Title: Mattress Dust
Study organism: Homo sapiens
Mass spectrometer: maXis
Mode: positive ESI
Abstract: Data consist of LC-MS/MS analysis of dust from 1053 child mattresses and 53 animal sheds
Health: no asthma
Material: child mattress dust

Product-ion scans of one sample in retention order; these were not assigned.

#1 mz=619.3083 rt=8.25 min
>20%: m/z 619.3080
5-20%: m/z 499.3593
<5%: m/z 617.3679 / 539.3516

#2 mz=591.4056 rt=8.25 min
>20%: m/z 591.4067
5-20%: m/z 133.0894 / 495.3877 / 327.1981
<5%: m/z 589.3233 / 177.1100

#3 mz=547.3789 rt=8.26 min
>20%: m/z 547.3781
<5%: m/z 291.2230

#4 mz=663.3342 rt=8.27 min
>20%: m/z 663.3340
5-20%: m/z 543.3885
<5%: m/z 544.3884

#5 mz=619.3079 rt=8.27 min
>20%: m/z 619.3076
5-20%: m/z 499.3613

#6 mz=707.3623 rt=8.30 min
>20%: m/z 707.3598
<5%: m/z 607.4211

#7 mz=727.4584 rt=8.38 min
>20%: m/z 727.4566

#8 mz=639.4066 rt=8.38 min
>20%: m/z 639.4064
5-20%: m/z 561.3978

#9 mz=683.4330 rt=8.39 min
>20%: m/z 683.4327
<5%: m/z 605.4214

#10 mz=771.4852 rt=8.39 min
>20%: m/z 771.4831
<5%: m/z 771.3167

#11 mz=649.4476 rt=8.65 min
>20%: m/z 649.4498
<5%: m/z 177.1092

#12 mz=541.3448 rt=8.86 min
>20%: m/z 541.3452
5-20%: m/z 144.0767 / 340.3139 / 341.3287 / 166.0897 / 133.0867 / 538.8370

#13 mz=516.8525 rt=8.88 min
>20%: m/z 133.0854 / 333.1794 / 144.0759 / 421.2372 / 377.2130 / 177.1138 / 166.0869

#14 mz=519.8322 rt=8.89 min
>20%: m/z 519.8304 / 517.3628
5-20%: m/z 144.0750 / 166.0879 / 395.1221 / 333.1904

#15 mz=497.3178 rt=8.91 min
>20%: m/z 497.3167
5-20%: m/z 333.1864 / 377.2107 / 133.0858 / 144.0747 / 289.1638 / 334.1917 / 188.1008
<5%: m/z 221.1296 / 481.2464 / 375.1920 / 427.2122

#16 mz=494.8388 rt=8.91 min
>20%: m/z 177.1140 / 133.0869 / 333.1880 / 144.0750 / 277.0975

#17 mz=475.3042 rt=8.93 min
>20%: m/z 475.3037 / 473.3416
5-20%: m/z 377.2143 / 144.0753 / 333.1862 / 375.2189 / 133.0878 / 177.1129 / 188.1034 / 472.2914

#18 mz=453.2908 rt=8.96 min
>20%: m/z 453.2919
5-20%: m/z 133.0866 / 177.1104

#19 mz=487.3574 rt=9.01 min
>20%: m/z 487.3567
<5%: m/z 427.2017

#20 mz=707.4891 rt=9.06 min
>20%: m/z 707.4896

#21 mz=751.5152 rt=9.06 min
>20%: m/z 751.5145

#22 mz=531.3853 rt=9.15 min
>20%: m/z 531.3842
<5%: m/z 435.3648

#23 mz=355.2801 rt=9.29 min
>20%: m/z 355.2797
5-20%: m/z 298.3473
<5%: m/z 104.1092 / 299.3493

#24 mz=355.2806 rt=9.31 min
>20%: m/z 355.2797
<5%: m/z 298.3409 / 299.3500

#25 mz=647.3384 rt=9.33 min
>20%: m/z 647.3376
5-20%: m/z 527.3942 / 645.7532

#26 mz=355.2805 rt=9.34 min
>20%: m/z 355.2805
<5%: m/z 298.3435 / 104.1099

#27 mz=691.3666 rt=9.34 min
>20%: m/z 691.3633
5-20%: m/z 572.4180
<5%: m/z 590.4252 / 591.4332

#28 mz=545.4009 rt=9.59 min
>20%: m/z 545.4002

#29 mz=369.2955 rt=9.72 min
>20%: m/z 369.2950
5-20%: m/z 311.2889 / 106.0842

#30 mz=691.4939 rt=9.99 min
>20%: m/z 691.4943
<5%: m/z 177.1073

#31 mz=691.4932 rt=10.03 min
>20%: m/z 691.4929
<5%: m/z 177.1106

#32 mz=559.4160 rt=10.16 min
>20%: m/z 559.4166

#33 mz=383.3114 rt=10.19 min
>20%: m/z 383.3112
5-20%: m/z 368.3824 / 214.2501
<5%: m/z 338.3721

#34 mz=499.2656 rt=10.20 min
>20%: m/z 499.2658
5-20%: m/z 142.9380
<5%: m/z 419.3138 / 420.3119

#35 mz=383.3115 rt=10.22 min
>20%: m/z 383.3109 / 214.2515
5-20%: m/z 212.2327

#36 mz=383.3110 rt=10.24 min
>20%: m/z 383.3111
5-20%: m/z 214.2519
<5%: m/z 215.2531 / 212.2338 / 368.3917

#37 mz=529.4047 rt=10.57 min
>20%: m/z 529.4056

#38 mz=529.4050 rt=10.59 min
>20%: m/z 529.4054

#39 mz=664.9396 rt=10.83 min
>20%: m/z 664.9357
5-20%: m/z 166.0908 / 177.1103 / 188.1019 / 133.0874 / 144.0747

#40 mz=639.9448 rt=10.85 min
>20%: m/z 133.0861 / 166.0878 / 377.2146 / 177.1126 / 333.1922 / 144.0766 / 221.1329

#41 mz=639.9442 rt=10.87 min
>20%: m/z 133.0858 / 177.1119 / 144.0774 / 166.0910 / 188.1023 / 485.3452 / 377.2162 / 419.2209 / 134.0879 / 422.2444

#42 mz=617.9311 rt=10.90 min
>20%: m/z 177.1120 / 166.0939 / 133.0868 / 615.4454 / 188.1013 / 221.1409 / 525.2882 / 144.0748 / 102.0689

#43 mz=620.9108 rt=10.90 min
>20%: m/z 620.9116
5-20%: m/z 133.0869 / 177.1121 / 166.0903 / 144.0757 / 178.1168 / 333.1879 / 188.1049

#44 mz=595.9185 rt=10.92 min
>20%: m/z 133.0867 / 177.1114 / 221.1343 / 210.1150 / 166.0907 / 569.3219 / 144.0799 / 265.1598

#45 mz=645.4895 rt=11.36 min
>20%: m/z 645.4914
5-20%: m/z 643.4727
